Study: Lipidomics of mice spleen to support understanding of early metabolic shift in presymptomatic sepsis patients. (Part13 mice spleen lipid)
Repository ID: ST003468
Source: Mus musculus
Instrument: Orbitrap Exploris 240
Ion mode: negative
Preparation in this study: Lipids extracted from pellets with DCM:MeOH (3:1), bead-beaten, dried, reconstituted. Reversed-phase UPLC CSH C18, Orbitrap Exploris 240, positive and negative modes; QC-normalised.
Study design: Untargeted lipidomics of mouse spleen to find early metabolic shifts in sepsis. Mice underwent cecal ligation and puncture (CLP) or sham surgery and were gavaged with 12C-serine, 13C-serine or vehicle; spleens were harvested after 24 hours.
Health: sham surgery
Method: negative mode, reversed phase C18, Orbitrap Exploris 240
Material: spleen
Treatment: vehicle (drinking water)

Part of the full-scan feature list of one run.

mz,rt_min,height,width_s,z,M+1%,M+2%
667.953,1.58,1.7e5,4,1,39,-
436.283,1.62,9.7e5,5,1,23,4
681.096,1.66,2.1e5,5,1,58,39
219.175,1.67,3.1e5,5,1,17,-
552.367,1.67,1.8e5,5,1,31,-
700.021,1.67,1.8e5,5,1,68,81
655.976,1.68,2.3e5,7,1,57,70
478.134,1.68,2.2e5,4,1,20,60
683.057,1.69,1.1e6,4,1,55,37
567.088,1.69,6.8e5,4,1,46,30
691.953,1.69,5.5e5,4,1,53,89
701.982,1.69,3.6e5,4,1,47,64
521.082,1.69,2.1e5,4,1,46,32
695.948,1.69,2.1e5,4,1,32,15
255.822,1.69,1.8e5,29,-,-,-
219.845,1.70,6.8e5,30,-,-,-
462.299,1.70,4.3e5,5,1,25,-
205.840,1.72,3.5e5,29,-,-,-
637.053,1.72,3.3e5,7,1,45,38
547.092,1.72,2.2e5,4,1,46,31
215.868,1.73,2.7e5,30,-,-,-
533.041,1.73,2.0e5,4,1,44,23
596.009,1.78,1.1e6,9,1,39,53
207.837,1.78,3.6e5,30,-,-,-
221.842,1.79,4.7e5,30,-,-,-
606.038,1.79,4.2e5,10,1,47,31
217.866,1.80,2.1e5,29,-,-,-
506.050,1.80,2.0e5,5,1,34,47
502.027,1.81,1.1e6,4,1,34,18
481.969,1.81,1.1e6,4,1,27,72
445.078,1.81,5.5e5,4,1,30,-
367.185,1.81,3.1e5,4,1,25,-
541.980,1.81,3.0e5,4,1,32,51
440.027,1.81,2.8e5,4,1,41,22
516.079,1.81,2.2e5,4,1,51,21
523.056,1.81,2.0e5,4,1,30,26
485.964,1.81,1.9e5,5,-,-,-
552.009,1.81,1.6e5,4,1,55,29
473.938,1.81,1.6e5,4,1,28,35
581.994,1.82,3.1e5,5,1,54,56
655.060,1.82,2.6e5,3,1,39,39
673.986,1.82,1.9e5,3,1,39,52
203.087,1.82,1.9e5,5,-,-,-
371.066,1.82,1.6e5,7,1,30,17
607.077,1.83,1.0e6,5,1,46,34
626.002,1.83,8.5e5,5,1,53,62
636.031,1.83,3.9e5,9,1,47,32
563.069,1.83,3.8e5,5,1,41,28
447.062,1.83,3.3e5,5,1,46,26
661.978,1.83,2.0e5,5,1,57,47
257.819,1.83,1.8e5,29,-,-,-
357.013,1.83,1.6e5,5,1,28,16
655.977,1.89,5.1e5,4,1,49,63
666.005,1.89,2.3e5,5,-,-,-
639.050,1.89,2.0e5,8,-,-,-
256.955,1.91,7.2e5,31,1,5,3
493.242,1.91,3.4e5,30,1,26,5
341.049,1.91,3.1e5,31,-,-,-
204.974,1.91,1.6e5,27,-,-,-
221.025,1.92,3.7e5,30,1,9,-
636.349,1.92,3.1e5,5,1,29,7
698.319,1.92,2.6e5,5,1,34,-
229.874,1.92,1.7e5,30,-,-,-
261.892,1.92,1.6e5,29,-,-,-
210.950,1.93,8.7e5,31,-,-,-
299.002,1.93,2.7e5,30,-,-,-
502.137,1.93,1.6e5,29,1,26,55
637.052,1.97,5.6e5,3,1,56,-
647.945,1.97,2.1e5,3,-,-,-
367.185,1.99,4.8e5,5,-,-,-
441.301,1.99,3.6e5,7,-,-,-
693.035,1.99,3.0e5,9,1,54,52
720.010,2.00,1.0e6,7,-,-,-
697.973,2.00,9.5e5,5,1,45,54
695.976,2.00,8.6e5,5,1,40,-
371.065,2.00,7.0e5,5,1,36,-
299.026,2.00,6.6e5,4,-,-,-
683.005,2.00,6.1e5,9,1,66,80
719.092,2.00,4.6e5,6,1,54,47
723.008,2.00,4.4e5,7,-,-,-
667.116,2.00,4.2e5,7,1,52,-
623.108,2.00,4.2e5,7,1,64,106
594.378,2.00,2.5e5,6,-,-,-
1184.171,2.00,2.4e5,6,-,-,-
300.026,2.00,2.3e5,3,-,-,-
687.003,2.00,1.6e5,3,-,-,-
561.131,2.01,1.2e6,5,1,47,33
607.137,2.01,1.0e6,5,1,60,40
701.086,2.01,8.5e5,7,1,66,38
695.110,2.01,6.2e5,4,1,61,31
203.074,2.01,4.2e5,5,-,-,-
606.140,2.01,3.7e5,3,-,-,-
615.118,2.01,3.5e5,6,1,48,81
507.121,2.01,3.4e5,3,-,-,-
748.044,2.01,2.9e5,5,-,-,-
740.013,2.01,2.8e5,6,-,-,-
560.134,2.01,2.7e5,5,-,-,-
706.006,2.01,2.6e5,4,1,50,-
201.071,2.01,2.5e5,4,-,-,-
232.764,2.01,2.3e5,12,-,-,-
625.030,2.01,2.3e5,5,-,-,-
359.083,2.01,2.2e5,4,-,-,-
203.087,2.02,9.0e5,5,-,-,-
658.004,2.02,4.4e5,9,1,64,-
298.047,2.02,4.1e5,5,-,-,-
626.105,2.02,3.5e5,5,1,46,-
299.044,2.02,3.2e5,5,-,-,-
636.059,2.02,2.4e5,5,-,-,-
610.267,2.02,2.3e5,4,-,-,-
1158.169,2.02,2.1e5,5,1,115,-
227.492,2.02,1.8e5,4,-,-,-
664.060,2.03,7.1e5,5,1,44,41
730.039,2.03,5.7e5,7,1,62,48
721.012,2.03,5.6e5,8,-,-,-
1122.192,2.03,5.3e5,5,1,64,-
635.059,2.03,3.4e5,5,-,-,-
669.034,2.03,3.3e5,7,-,-,-
724.006,2.03,2.9e5,5,-,-,-
618.057,2.03,2.7e5,5,1,58,-
749.045,2.03,2.5e5,6,-,-,-
447.063,2.03,2.4e5,5,-,-,-
285.065,2.04,2.0e5,4,-,-,-
1036.237,2.04,2.0e5,3,-,-,-
694.109,2.04,1.9e5,7,-,-,-
508.876,2.04,1.9e5,8,-,-,-
762.057,2.04,1.9e5,10,-,-,-
327.233,2.05,4.6e5,4,-,-,-
678.062,2.05,4.2e5,6,1,46,-
693.135,2.05,2.2e5,7,-,-,-
523.062,2.06,1.2e6,4,1,46,29
722.009,2.06,7.3e5,8,-,-,-
889.369,2.06,6.1e5,4,1,77,-
668.032,2.06,5.6e5,9,-,-,-
445.238,2.06,3.1e5,4,-,-,-
474.192,2.06,2.9e5,3,-,-,-
873.397,2.06,2.8e5,3,-,-,-
294.885,2.06,1.7e5,14,-,-,-
833.306,2.06,1.6e5,3,-,-,-
649.088,2.06,1.6e5,5,-,-,-
727.104,2.07,2.9e5,4,1,48,31
702.000,2.09,2.7e5,5,-,-,-
712.028,2.09,2.1e5,5,1,69,-
684.079,2.09,2.0e5,3,-,-,-
685.077,2.09,1.6e5,3,1,71,-
637.052,2.10,2.9e5,5,-,-,-
704.002,2.10,2.4e5,9,1,55,-
655.977,2.11,1.6e5,4,-,-,-
219.845,2.12,5.3e5,5,-,-,-
577.084,2.12,5.1e5,3,1,50,-
596.009,2.12,4.1e5,3,1,40,54
221.842,2.12,3.5e5,5,-,-,-
205.840,2.12,2.7e5,4,-,-,-
341.049,2.12,2.4e5,4,-,-,-
207.837,2.12,2.3e5,5,-,-,-
215.869,2.12,2.2e5,5,-,-,-
299.002,2.12,2.1e5,5,-,-,-
585.981,2.12,2.0e5,3,-,-,-
587.978,2.12,1.8e5,3,-,-,-
210.950,2.13,6.2e5,7,-,-,-
256.955,2.13,5.5e5,7,-,-,-
494.105,2.14,6.4e5,3,-,-,-
493.242,2.14,3.2e5,6,1,36,-
517.241,2.14,1.7e5,2,-,-,-
671.099,2.15,7.5e5,3,1,62,56
523.061,2.15,6.2e5,3,1,48,35
458.128,2.15,3.4e5,3,-,-,-
452.139,2.15,2.2e5,3,-,-,-
477.141,2.15,2.0e5,3,-,-,-
595.101,2.16,1.3e6,5,1,49,34
417.243,2.16,6.0e5,7,1,28,11
495.221,2.16,3.7e5,7,-,-,-
235.926,2.16,2.6e5,17,-,-,-
339.200,2.17,7.3e5,5,1,21,-
474.192,2.17,5.8e5,6,1,24,-
683.504,2.17,3.7e5,4,1,38,-
291.200,2.17,3.6e5,4,1,17,-
672.137,2.17,3.6e5,6,1,36,-
542.179,2.17,2.4e5,7,1,29,-
248.900,2.17,2.2e5,8,-,-,-
1358.055,2.17,2.2e5,3,-,-,-
309.174,2.17,2.1e5,5,1,21,-
305.215,2.17,2.0e5,4,-,-,-
740.124,2.17,1.8e5,7,-,-,-
325.184,2.18,1.4e6,4,1,20,6
507.121,2.18,1.2e6,8,-,-,-
421.226,2.18,9.6e5,5,1,23,-
752.510,2.18,7.2e5,4,1,37,12
297.153,2.18,5.7e5,5,1,22,-
735.520,2.18,5.1e5,3,1,38,-
277.184,2.18,4.5e5,4,1,15,-
265.148,2.18,4.5e5,4,-,-,-
288.936,2.18,3.9e5,22,1,19,16
429.195,2.18,3.7e5,4,1,31,-
365.246,2.18,3.2e5,3,-,-,-
509.119,2.18,3.2e5,8,-,-,-
429.266,2.18,2.8e5,7,1,26,-
293.179,2.18,2.5e5,4,-,-,-
320.886,2.18,2.0e5,8,-,-,-
751.514,2.18,1.9e5,3,-,-,-
734.107,2.18,1.7e5,6,1,38,-
